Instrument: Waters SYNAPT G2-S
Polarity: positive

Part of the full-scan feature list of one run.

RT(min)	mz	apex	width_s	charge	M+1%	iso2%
2.79	152.057	2.7e3	21	-	-	-
2.79	116.107	2.5e3	17	-	-	-
2.81	213.123	1.5e4	12	1	11	-
2.81	263.138	8.1e3	23	1	21	-
2.81	177.102	7.8e3	23	1	18	7
2.81	124.076	4.5e3	20	1	10	-
2.81	116.071	4.2e3	24	-	-	-
2.81	231.133	3.3e3	13	1	12	-
2.83	130.123	6.7e3	12	1	11	-
2.83	232.154	4.0e3	25	1	18	-
2.84	112.112	3.2e3	11	1	10	-
2.84	158.027	2.3e3	10	-	-	-
2.86	374.252	5.5e3	14	1	22	-
2.88	301.211	4.1e3	6	1	19	-
2.89	149.107	9.8e3	23	1	11	-
2.91	333.333	4.5e3	48	-	-	-
2.95	447.090	1.7e4	9	1	20	5
2.95	271.059	1.1e4	9	1	18	-
2.95	304.299	4.0e3	49	1	25	-
3.01	181.085	3.9e3	8	-	-	-
3.01	266.138	3.7e3	32	-	-	-
3.03	206.044	2.3e4	13	1	10	-
3.03	237.148	2.6e3	8	-	-	-
3.04	160.039	4.3e3	13	1	15	-
3.04	372.236	2.4e3	24	-	-	-
3.06	188.034	4.3e3	14	1	13	-
3.09	332.330	1.9e4	48	-	-	-
3.11	257.080	5.7e3	11	1	20	-
3.11	285.143	2.4e3	7	-	-	-
3.13	433.110	2.4e3	9	1	20	-
3.15	280.164	8.8e3	8	1	16	-
3.16	209.055	2.6e3	12	-	-	-
3.18	158.118	5.8e5	18	1	6	1
3.18	180.100	3.6e3	15	-	-	-
3.23	315.227	4.5e3	10	1	15	-
3.23	222.096	3.6e3	14	-	-	-
3.26	120.081	4.0e3	8	1	10	-
3.26	301.211	3.7e3	10	1	13	-
3.28	503.116	3.7e3	8	1	28	-
3.33	220.049	2.4e3	6	-	-	-
3.35	285.075	3.4e3	8	1	17	-
3.35	461.105	2.3e3	8	1	26	-
3.36	431.095	1.1e4	8	1	21	-
3.36	255.064	9.1e3	9	-	-	-
3.42	122.081	5.2e4	8	1	4	1
3.42	475.157	1.2e4	7	1	20	7
3.42	505.167	6.8e3	6	1	21	-
3.42	104.071	4.9e3	10	-	-	-
3.42	828.232	2.4e3	6	1	36	-
3.45	271.059	1.7e4	5	1	14	-
3.45	330.058	1.1e4	6	1	14	-
3.45	257.080	9.7e3	6	1	16	-
3.45	273.075	6.3e3	6	1	14	-
3.45	171.076	5.9e3	6	1	8	-
3.45	220.117	4.3e3	7	1	14	-
3.45	279.133	3.9e3	10	1	19	-
3.45	165.054	3.8e3	7	1	18	-
3.45	447.091	3.8e3	7	1	21	-
3.45	350.122	3.1e3	5	1	29	-
3.45	112.076	2.8e3	5	-	-	-
3.45	477.101	2.4e3	5	1	29	-
3.48	340.101	9.3e3	7	1	15	-
3.48	164.070	5.2e3	7	1	14	-
3.48	139.050	2.6e3	10	1	9	-
3.50	301.211	4.7e3	6	1	15	-
3.50	150.055	2.7e3	8	-	-	-
3.53	150.077	1.3e4	8	1	8	-
3.53	282.119	1.1e4	8	1	15	-
3.55	165.102	4.2e4	5	-	-	-
3.55	118.086	2.0e4	31	-	-	-
3.55	493.278	4.8e3	6	1	26	-
3.55	202.118	3.7e3	22	-	-	-
3.58	127.039	2.9e4	11	1	7	1
3.60	303.070	8.1e3	9	1	14	4
3.62	132.102	5.7e3	11	1	13	-
3.62	240.108	3.1e3	18	-	-	-
3.62	110.060	3.0e3	13	-	-	-
3.63	376.050	1.5e4	15	1	9	13
3.63	179.118	7.6e3	4	-	-	-
3.65	144.102	1.0e6	14	1	6	-
3.65	501.064	1.8e4	15	1	13	18
3.65	287.196	1.5e4	5	1	14	-
3.65	751.091	1.3e4	12	1	36	25
3.65	813.597	3.8e3	13	2	51	-
3.67	251.036	1.7e4	15	1	6	10
3.67	626.078	1.4e4	14	1	20	23
3.67	226.143	4.3e3	13	1	21	-
3.67	688.584	3.7e3	11	2	48	-
3.68	148.133	6.4e3	3	-	-	-
3.72	104.107	2.6e4	4	1	7	-
3.74	126.022	3.0e4	21	1	3	-
3.74	195.113	2.2e4	5	1	12	-
3.75	108.012	4.2e3	32	-	-	-
3.82	176.164	2.8e4	5	-	-	-
3.82	126.091	2.1e4	5	1	7	-
3.82	171.149	3.1e3	6	-	-	-
3.87	180.088	2.4e3	5	1	13	-
3.90	137.071	2.8e5	4	1	6	-
3.95	140.071	5.0e4	6	1	8	-
3.97	211.107	3.6e3	6	-	-	-
